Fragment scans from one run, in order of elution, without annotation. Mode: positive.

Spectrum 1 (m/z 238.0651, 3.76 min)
231.0041=7 | 215.0328=9 | 212.9943=17 | 200.9931=5 | 197.0180=8 | 195.0176=8 | 194.9835=8 | 169.0027=38 | 163.0348=5 | 154.9844=5 | 151.9903=5 | 150.9893=53 | 150.0710=5 | 149.0652=33 | 132.9763=8 | 105.0377=100 | 95.0521=13

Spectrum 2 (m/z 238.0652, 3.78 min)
231.0006=5 | 215.0288=8 | 212.9909=22 | 200.9946=6 | 197.0174=6 | 195.0162=7 | 194.9798=7 | 181.0441=4 | 177.0058=5 | 169.0021=20 | 151.9902=7 | 150.9896=62 | 149.0656=31 | 132.9828=6 | 106.0390=14 | 105.0368=100 | 95.0525=15

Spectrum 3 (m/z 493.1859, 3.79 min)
388.1248=8 | 320.1216=4 | 319.1177=28 | 305.0401=6 | 303.0426=24 | 302.1110=16 | 301.1063=100 | 286.0804=5 | 285.0759=51 | 285.0311=6 | 283.0952=20 | 268.0674=5 | 267.0640=32 | 257.1170=4 | 249.0496=6 | 215.0314=27 | 197.0184=15 | 185.0869=5 | 181.0571=33 | 179.0092=9 | 153.0581=4 | 151.0444=12

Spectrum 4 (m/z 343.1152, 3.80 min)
285.0732=9 | 284.0412=12 | 283.0367=50 | 267.0647=8 | 265.0235=7 | 239.1227=4 | 239.0095=17 | 230.0783=13 | 215.0321=14 | 212.9919=7 | 197.0202=10 | 181.0555=31 | 169.0010=4 | 163.0820=50 | 163.0368=5 | 150.9877=6 | 150.0651=5 | 149.0641=48 | 106.0393=14 | 105.0373=100 | 95.0520=5

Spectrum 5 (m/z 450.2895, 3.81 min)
447.7480=22 | 447.2491=64 | 285.0800=14 | 275.0891=34 | 267.0637=15 | 257.0775=14 | 237.1226=14 | 234.0944=12 | 233.0883=60 | 230.0776=19 | 215.0303=15 | 197.0287=10 | 179.0068=17 | 177.1171=25 | 155.1025=10 | 153.0582=10 | 149.0652=42 | 133.0899=100 | 124.0832=21 | 105.0368=26 | 102.0698=25 | 89.0618=59

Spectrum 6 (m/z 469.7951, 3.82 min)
468.2742=12 | 467.2790=38 | 467.2421=17 | 467.2105=13 | 285.0738=15 | 283.0353=11 | 277.1055=14 | 267.0604=12 | 263.1326=23 | 262.1213=12 | 261.1221=52 | 251.0909=21 | 240.1269=14 | 233.0857=50 | 221.1434=12 | 215.0286=14 | 179.0089=15 | 177.1181=56 | 149.0648=30 | 144.0807=27 | 133.0909=100 | 89.0627=33

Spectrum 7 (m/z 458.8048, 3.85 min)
457.2464=5 | 301.1102=6 | 285.0713=8 | 267.0651=7 | 263.0914=4 | 253.1451=4 | 251.1685=10 | 249.1541=11 | 247.0946=9 | 247.0640=5 | 234.0886=13 | 233.0866=100 | 215.0312=11 | 197.0150=4 | 181.0497=4 | 177.1180=10 | 149.0648=5 | 134.0956=4 | 133.0886=16 | 89.0614=13

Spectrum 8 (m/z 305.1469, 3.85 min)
305.1476=100 | 285.0749=8 | 247.0948=5 | 215.0301=29 | 209.0765=8 | 197.0199=23 | 179.0090=12 | 157.0900=6 | 150.9853=6 | 149.0634=6 | 105.0370=8

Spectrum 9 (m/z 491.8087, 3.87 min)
319.1190=37 | 303.0455=38 | 301.1070=100 | 285.0741=76 | 283.1612=32 | 283.0947=12 | 281.1790=26 | 281.1474=16 | 279.1281=20 | 277.1086=15 | 267.0636=52 | 263.0946=14 | 251.0903=19 | 233.0853=60 | 221.1479=16 | 215.0298=50 | 197.0189=36 | 179.0081=18 | 177.1192=42 | 144.0809=36 | 133.0897=87 | 89.0618=49

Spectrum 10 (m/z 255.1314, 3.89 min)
150.0700=12 | 149.0651=100 | 121.0313=6 | 106.0393=4 | 105.0366=64

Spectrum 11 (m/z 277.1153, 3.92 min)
277.1145=100 | 215.0332=5 | 181.0453=4 | 162.0985=5 | 107.0913=4 | 105.0368=6

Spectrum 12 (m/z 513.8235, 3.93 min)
511.2875=7 | 491.7764=6 | 307.1594=9 | 306.1482=16 | 305.1479=100 | 303.1320=24 | 285.0768=7 | 267.0652=12 | 234.0920=6 | 233.0871=31 | 215.0309=9 | 197.0163=10 | 193.1660=11 | 179.0092=7 | 177.1173=24 | 166.0953=6 | 144.0825=13 | 135.1196=9 | 133.0906=66 | 124.0825=11 | 102.0698=8 | 89.0615=27

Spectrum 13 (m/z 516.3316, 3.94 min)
514.2954=5 | 513.7896=14 | 513.2932=22 | 307.1620=7 | 306.1514=10 | 305.1473=100 | 285.0796=7 | 277.1104=8 | 234.0929=5 | 233.0871=22 | 215.0304=8 | 211.1752=6 | 177.1181=15 | 146.1004=6 | 144.0835=9 | 134.0931=7 | 133.0900=44 | 131.0737=6 | 124.0849=10 | 102.0712=13 | 89.0623=28 | 80.0566=7

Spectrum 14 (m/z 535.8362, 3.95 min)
477.2661=8 | 337.1216=11 | 326.1414=8 | 325.1387=29 | 324.1671=10 | 323.1531=19 | 311.0906=13 | 285.0784=17 | 267.0676=8 | 262.1388=9 | 240.1200=9 | 233.0820=12 | 221.1435=14 | 196.0961=8 | 188.1117=11 | 177.1186=60 | 166.0958=23 | 146.1008=9 | 144.0816=36 | 133.0912=100 | 102.0704=11 | 89.0612=48

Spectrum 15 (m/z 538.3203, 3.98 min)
538.3167=100 | 535.8116=8 | 535.3100=14 | 337.1170=16 | 326.1413=6 | 325.1385=22 | 285.0760=5 | 277.1102=5 | 265.1144=5 | 261.1108=6 | 243.0973=4 | 233.0890=4 | 230.0768=4 | 221.1435=4 | 177.1185=16 | 155.1053=3 | 144.0790=4 | 133.0894=29 | 124.0875=10 | 102.0710=11 | 89.0626=16 | 80.0569=5

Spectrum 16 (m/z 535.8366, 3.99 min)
347.1940=9 | 337.1189=29 | 326.1391=21 | 325.1363=100 | 323.1983=19 | 323.1563=11 | 285.0748=12 | 277.1143=17 | 261.1125=12 | 243.0994=16 | 233.0874=14 | 188.1033=9 | 177.1185=47 | 146.0992=13 | 144.0831=28 | 133.0908=85 | 131.0747=11 | 124.0854=30 | 123.0842=10 | 102.0707=30 | 89.0624=87 | 80.0558=10

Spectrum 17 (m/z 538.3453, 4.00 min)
535.8093=17 | 535.3076=47 | 337.1198=25 | 326.1442=22 | 325.1382=46 | 285.0747=12 | 277.1087=15 | 265.1456=13 | 261.1104=29 | 259.0998=21 | 243.1027=30 | 233.0886=19 | 230.0791=12 | 181.0546=12 | 177.1203=21 | 149.0654=12 | 144.0839=11 | 133.0898=100 | 124.0877=13 | 102.0700=20 | 89.0621=70 | 87.0471=10

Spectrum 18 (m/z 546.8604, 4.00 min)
338.1222=20 | 337.1177=100 | 233.0871=13 | 133.0898=6

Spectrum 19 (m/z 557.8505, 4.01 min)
555.2118=19 | 371.1009=12 | 351.1844=14 | 350.1797=14 | 349.1753=31 | 347.1948=16 | 345.1448=21 | 337.1180=27 | 277.1100=42 | 259.0961=29 | 233.0900=25 | 221.1447=25 | 177.1180=72 | 166.0977=19 | 151.0417=15 | 149.0659=12 | 144.0822=36 | 133.0899=100 | 124.0849=42 | 102.0707=17 | 89.0628=69 | 87.0468=23

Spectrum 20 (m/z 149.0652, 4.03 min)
149.0651=16 | 106.0449=8 | 105.0386=100 | 95.0527=29 | 77.0390=12

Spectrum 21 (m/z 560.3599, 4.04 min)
557.8226=26 | 557.3209=27 | 351.2175=20 | 351.1630=13 | 350.1743=11 | 349.2114=43 | 349.1718=26 | 347.1899=19 | 337.1186=83 | 285.0758=19 | 233.0889=23 | 177.1192=35 | 151.0436=13 | 144.0844=27 | 133.0909=100 | 124.0817=16 | 102.0700=31 | 89.0612=51

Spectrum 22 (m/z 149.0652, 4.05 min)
149.0658=16 | 105.0375=100 | 96.0583=4 | 95.0521=26 | 77.0396=10

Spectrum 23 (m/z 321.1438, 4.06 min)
321.1422=100 | 319.1344=9 | 277.1039=8 | 259.1044=7 | 215.0340=6 | 149.0127=6

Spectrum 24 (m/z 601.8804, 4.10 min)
410.0742=14 | 409.0715=32 | 408.0815=22 | 407.0714=55 | 391.1937=13 | 385.2021=13 | 365.1490=24 | 289.1509=10 | 287.1360=11 | 285.0729=16 | 283.1831=10 | 265.1747=10 | 177.1204=53 | 166.0949=14 | 149.0661=18 | 144.0825=26 | 134.0914=12 | 133.0912=100 | 124.0850=12 | 102.0720=13 | 89.0623=56 | 80.0578=20

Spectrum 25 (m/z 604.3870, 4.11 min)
601.8533=13 | 601.3502=23 | 409.0760=23 | 393.1992=14 | 391.1860=11 | 365.1535=24 | 337.1192=36 | 301.1085=12 | 291.1722=16 | 285.0765=23 | 261.1195=13 | 233.0842=13 | 221.1481=15 | 197.0206=14 | 177.1183=56 | 166.0955=16 | 149.0679=10 | 144.0830=26 | 133.0901=100 | 124.0852=41 | 89.0604=22 | 73.0327=13

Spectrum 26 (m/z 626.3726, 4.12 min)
626.3707=47 | 624.0586=23 | 623.3600=5 | 623.0560=100 | 541.0311=8 | 177.1185=7 | 144.0806=5 | 133.0913=12

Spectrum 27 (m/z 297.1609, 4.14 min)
237.1021=6 | 215.0308=24 | 211.0848=5 | 197.0203=14 | 179.0097=9 | 160.9973=4 | 149.0671=9 | 134.0733=6 | 133.0694=100 | 107.0529=46 | 105.0734=15 | 105.0359=6

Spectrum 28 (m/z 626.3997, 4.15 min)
624.0558=27 | 623.0535=100 | 622.0581=5 | 541.0304=10 | 133.0892=5

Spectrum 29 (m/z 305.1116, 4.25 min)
303.1646=9 | 290.2227=100 | 262.2297=18 | 247.0982=11 | 215.0294=10 | 192.1494=9 | 179.1382=16 | 136.0835=9 | 123.0726=9 | 122.0642=11

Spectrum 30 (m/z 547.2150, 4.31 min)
338.1218=19 | 337.1167=100 | 335.1955=7 | 233.0873=20

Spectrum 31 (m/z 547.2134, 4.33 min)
338.1217=20 | 337.1179=100 | 335.1953=10 | 233.0869=16

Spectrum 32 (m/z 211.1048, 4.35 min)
150.0671=7 | 149.0651=54 | 106.0415=7 | 105.0374=100 | 95.0525=10 | 77.0415=4

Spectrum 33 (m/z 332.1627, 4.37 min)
150.0695=6 | 149.0654=100 | 105.0368=26

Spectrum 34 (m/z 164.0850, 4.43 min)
106.0438=8 | 105.0385=100 | 95.0526=33 | 77.0403=17

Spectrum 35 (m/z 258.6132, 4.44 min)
215.0316=35 | 198.0240=4 | 197.0232=21 | 179.0086=12 | 164.0850=10 | 163.0810=38 | 116.0674=4 | 106.0396=8 | 105.0367=100 | 95.0514=6 | 91.0584=4

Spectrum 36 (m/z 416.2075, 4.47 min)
150.0695=5 | 149.0650=100 | 105.0378=11 | 99.0462=6

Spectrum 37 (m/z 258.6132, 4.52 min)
233.0412=5 | 216.0349=6 | 215.0312=68 | 197.0201=41 | 179.0080=23 | 164.0842=6 | 163.0820=37 | 160.9970=9 | 106.0413=11 | 105.0370=100

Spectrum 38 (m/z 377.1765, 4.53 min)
313.1078=24 | 295.0968=17 | 259.1154=5 | 258.1115=100 | 215.0310=32 | 209.0773=7 | 197.0198=19 | 191.0671=4 | 179.0096=9 | 105.0370=23

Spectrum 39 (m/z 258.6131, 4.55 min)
233.0435=5 | 216.0356=6 | 215.0314=66 | 197.0194=37 | 179.0082=22 | 164.0850=6 | 163.0815=35 | 160.9964=10 | 106.0404=10 | 105.0368=100 | 95.0514=7

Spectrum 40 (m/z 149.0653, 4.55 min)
149.0650=18 | 106.0410=7 | 105.0391=100 | 96.0587=4 | 95.0530=26 | 77.0412=19

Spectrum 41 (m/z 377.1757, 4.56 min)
313.1085=24 | 295.0976=17 | 258.1113=100 | 215.0315=37 | 209.0736=5 | 197.0192=26 | 191.0684=6 | 179.0089=14 | 160.9964=4 | 105.0367=23

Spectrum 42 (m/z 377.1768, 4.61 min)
313.1079=27 | 296.1010=6 | 295.0971=46 | 277.0856=9 | 259.1138=6 | 258.1117=100 | 255.0647=5 | 233.0430=5 | 216.0340=5 | 215.0312=60 | 209.0767=12 | 206.0967=12 | 197.0909=21 | 197.0198=39 | 191.0670=11 | 179.0092=20 | 160.9969=8 | 145.0748=9 | 105.0370=19

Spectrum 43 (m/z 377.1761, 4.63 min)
314.1107=4 | 313.1074=26 | 296.1007=6 | 295.0967=40 | 277.0847=7 | 259.1149=7 | 258.1115=100 | 255.0650=5 | 233.0413=5 | 216.0345=5 | 215.0311=63 | 209.0767=13 | 206.0963=12 | 197.0908=21 | 197.0204=36 | 191.0670=10 | 179.0089=19 | 160.9971=8 | 145.0757=6 | 105.0365=20

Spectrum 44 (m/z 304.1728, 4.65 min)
295.0993=11 | 287.1282=70 | 271.1303=13 | 270.1173=13 | 269.1163=43 | 261.1137=8 | 253.1196=9 | 251.1058=13 | 247.0963=24 | 243.1037=12 | 231.0963=17 | 229.0842=8 | 216.0343=7 | 215.0307=100 | 213.0865=8 | 209.0788=8 | 197.0180=44 | 195.0792=7 | 191.0656=10 | 179.0072=29 | 160.9961=7 | 105.0362=36

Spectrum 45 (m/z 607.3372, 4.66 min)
607.3358=6 | 388.2225=20 | 387.2193=100 | 370.2129=7 | 369.2092=36 | 366.1539=7 | 365.1500=6 | 351.1975=7 | 287.1263=9 | 269.1158=5 | 261.1202=6

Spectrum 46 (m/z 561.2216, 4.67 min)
559.3438=8 | 515.2164=7 | 387.2144=14 | 354.2448=7 | 353.2412=36 | 342.1112=15 | 341.1021=82 | 325.2058=6 | 325.0981=8 | 324.0974=14 | 323.1921=7 | 323.0923=100 | 321.1822=15 | 314.1109=13 | 313.1087=61 | 296.0985=11 | 295.0976=54 | 262.1233=10 | 261.1189=30 | 233.0849=10 | 215.0312=37 | 197.0166=21

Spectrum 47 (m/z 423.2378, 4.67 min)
421.2672=14 | 421.2353=14 | 417.1349=32 | 399.1288=25 | 387.2546=25 | 387.2240=18 | 313.1076=29 | 295.0984=36 | 287.1278=35 | 269.1159=23 | 258.1103=100 | 245.1385=17 | 227.1358=20 | 217.1507=14 | 215.0326=53 | 197.0208=21 | 189.1213=15 | 179.0078=16 | 166.0627=15 | 125.1005=35 | 105.0364=23 | 97.1058=15

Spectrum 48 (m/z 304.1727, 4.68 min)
295.0970=9 | 288.1303=11 | 287.1268=69 | 271.1329=13 | 270.1206=12 | 269.1158=48 | 251.1039=20 | 247.0944=28 | 233.0422=12 | 231.0988=39 | 229.0826=15 | 217.0821=10 | 215.0305=100 | 213.0874=12 | 209.0790=15 | 197.0199=55 | 191.0655=12 | 189.0487=7 | 179.0096=16 | 160.9935=8 | 105.0363=27 | 83.0875=7

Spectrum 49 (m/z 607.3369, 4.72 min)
607.3384=8 | 388.2245=20 | 387.2205=100 | 370.2105=14 | 369.2078=56 | 369.1087=4 | 367.1558=4 | 366.1539=14 | 365.1513=11 | 351.1964=10 | 287.1252=9 | 269.1169=4 | 262.1239=4 | 261.1212=11 | 247.0935=8

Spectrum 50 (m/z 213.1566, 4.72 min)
150.0708=6 | 149.0651=57 | 106.0399=9 | 105.0370=100 | 95.0521=11 | 91.0569=5

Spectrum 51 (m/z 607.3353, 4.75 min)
607.3370=6 | 389.2221=6 | 388.2231=22 | 387.2200=100 | 370.2101=9 | 369.2090=45 | 369.1691=7 | 367.1506=6 | 366.1517=18 | 365.1496=13 | 352.2016=4 | 351.1996=10 | 287.1270=9 | 269.1162=8 | 262.1228=6 | 261.1195=13 | 247.0991=5

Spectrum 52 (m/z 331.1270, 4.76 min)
331.1259=46 | 150.0688=11 | 149.0649=100 | 105.0357=23

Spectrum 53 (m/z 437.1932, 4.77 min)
437.1873=9 | 435.1778=100 | 377.1705=16 | 317.1464=5 | 235.1416=18 | 175.1184=11

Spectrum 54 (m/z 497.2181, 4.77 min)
497.2160=17 | 437.1945=14 | 377.1704=10 | 317.1478=4 | 262.1231=12 | 261.1188=100 | 260.1060=13 | 259.1032=85 | 175.1178=8 | 117.0739=4

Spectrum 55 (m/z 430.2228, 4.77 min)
427.2496=15 | 247.1224=6 | 245.1474=15 | 236.1419=7 | 235.1414=89 | 227.1354=19 | 193.0956=6 | 189.1207=7 | 176.1190=5 | 175.1185=39 | 171.1010=5 | 157.1064=7 | 150.0695=12 | 149.0650=100 | 147.0827=7 | 133.1024=7 | 131.0844=6 | 125.1003=9 | 117.0726=8 | 115.0416=6 | 105.0354=12 | 97.0673=5

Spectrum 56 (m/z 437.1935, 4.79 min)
437.1923=13 | 435.2780=6 | 435.1781=100 | 378.1732=5 | 377.1695=22 | 317.1488=7 | 246.1486=5 | 245.1498=4 | 236.1444=4 | 235.1413=20 | 175.1181=14 | 133.1049=5

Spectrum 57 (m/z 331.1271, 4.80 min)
331.1265=17 | 215.0319=4 | 150.0692=9 | 149.0643=100 | 106.0405=5 | 105.0363=24

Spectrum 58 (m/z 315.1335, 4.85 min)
253.0954=13 | 210.0700=7 | 209.0675=47 | 181.0723=5 | 153.0736=8 | 150.0682=10 | 149.0643=100 | 105.0362=27

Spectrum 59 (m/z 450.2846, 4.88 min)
447.2488=6 | 416.2533=8 | 415.2475=30 | 398.2419=4 | 397.2376=26 | 301.1068=4 | 246.1508=10 | 245.1468=48 | 228.1374=16 | 227.1351=100 | 190.1211=12 | 189.1175=39 | 171.1076=19 | 153.0972=8 | 143.1080=4 | 126.1031=6 | 125.0999=47 | 97.1033=14

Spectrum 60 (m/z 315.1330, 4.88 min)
253.0938=5 | 210.0685=4 | 209.0678=30 | 153.0740=7 | 150.0679=13 | 149.0644=100 | 105.0363=37

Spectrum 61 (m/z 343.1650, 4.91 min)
319.1213=6 | 227.0652=5 | 197.0210=6 | 164.0835=14 | 163.1175=6 | 163.0817=100 | 156.0850=10 | 106.0395=10 | 105.0748=7 | 105.0369=81

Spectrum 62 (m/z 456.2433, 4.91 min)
456.2446=100 | 453.2784=18 | 295.0983=15 | 285.1059=17 | 245.1453=16 | 233.0837=16 | 215.0299=19 | 211.1034=33 | 149.0657=17 | 125.1013=15 | 105.0324=14

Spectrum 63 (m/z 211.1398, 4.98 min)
150.0674=4 | 149.0636=44 | 106.0379=5 | 105.0366=100 | 95.0514=11 | 77.0410=7

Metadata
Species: Homo sapiens
Acquired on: maXis
Preparation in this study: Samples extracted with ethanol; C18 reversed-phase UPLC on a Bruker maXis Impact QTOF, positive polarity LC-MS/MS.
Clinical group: healthy late preterm infant
Material: skin swab
Method: C18 RP-UPLC maXis Impact positive mode
